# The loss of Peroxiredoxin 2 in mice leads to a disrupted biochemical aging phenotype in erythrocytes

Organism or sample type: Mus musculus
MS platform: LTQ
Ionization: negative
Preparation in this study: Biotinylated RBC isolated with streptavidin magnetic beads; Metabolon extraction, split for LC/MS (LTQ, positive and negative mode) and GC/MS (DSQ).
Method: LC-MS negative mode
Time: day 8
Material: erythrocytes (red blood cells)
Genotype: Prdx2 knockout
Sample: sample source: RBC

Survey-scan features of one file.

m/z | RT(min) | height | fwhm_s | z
868.4 | 5.11 | 1.4e3 | 3 | -
794.4 | 5.11 | 1.4e3 | 8 | 1
335.2 | 5.12 | 1.1e4 | 3 | -
343.3 | 5.12 | 6.3e3 | 2 | -
336.2 | 5.12 | 5.2e3 | 5 | -
764.6 | 5.12 | 4.2e3 | 10 | -
344.0 | 5.12 | 3.9e3 | 7 | -
455.1 | 5.12 | 2.7e3 | 5 | -
422.1 | 5.12 | 2.6e3 | 2 | -
574.5 | 5.12 | 2.3e3 | 2 | -
544.4 | 5.12 | 2.1e3 | 2 | -
528.6 | 5.12 | 2.1e3 | 2 | -
662.4 | 5.12 | 1.4e3 | 4 | -
357.3 | 5.12 | 9.3e3 | 4 | -
352.6 | 5.12 | 8.1e3 | 2 | -
817.8 | 5.12 | 7.4e3 | 3 | -
361.1 | 5.12 | 4.0e3 | 3 | -
471.0 | 5.12 | 3.5e3 | 2 | -
468.9 | 5.12 | 2.5e3 | 4 | -
322.3 | 5.12 | 2.3e3 | 4 | -
493.2 | 5.12 | 1.6e3 | 8 | -
495.2 | 5.12 | 1.3e3 | 4 | -
833.1 | 5.13 | 5.8e3 | 4 | -
712.3 | 5.13 | 4.3e3 | 4 | 1
373.5 | 5.13 | 3.8e3 | 6 | -
350.5 | 5.13 | 3.7e3 | 4 | -
517.3 | 5.13 | 3.7e3 | 2 | -
431.5 | 5.13 | 3.5e3 | 4 | -
808.2 | 5.13 | 2.6e3 | 3 | -
876.1 | 5.13 | 2.1e3 | 4 | -
528.0 | 5.13 | 1.5e3 | 5 | -
370.7 | 5.14 | 1.0e4 | 3 | -
412.3 | 5.14 | 5.8e3 | 2 | -
546.4 | 5.14 | 3.1e3 | 1 | -
461.1 | 5.14 | 2.6e3 | 4 | -
384.3 | 5.14 | 2.4e3 | 5 | -
489.4 | 5.14 | 2.3e3 | 3 | -
540.3 | 5.14 | 2.2e3 | 2 | -
439.3 | 5.14 | 1.8e3 | 7 | -
359.1 | 5.15 | 4.6e3 | 5 | -
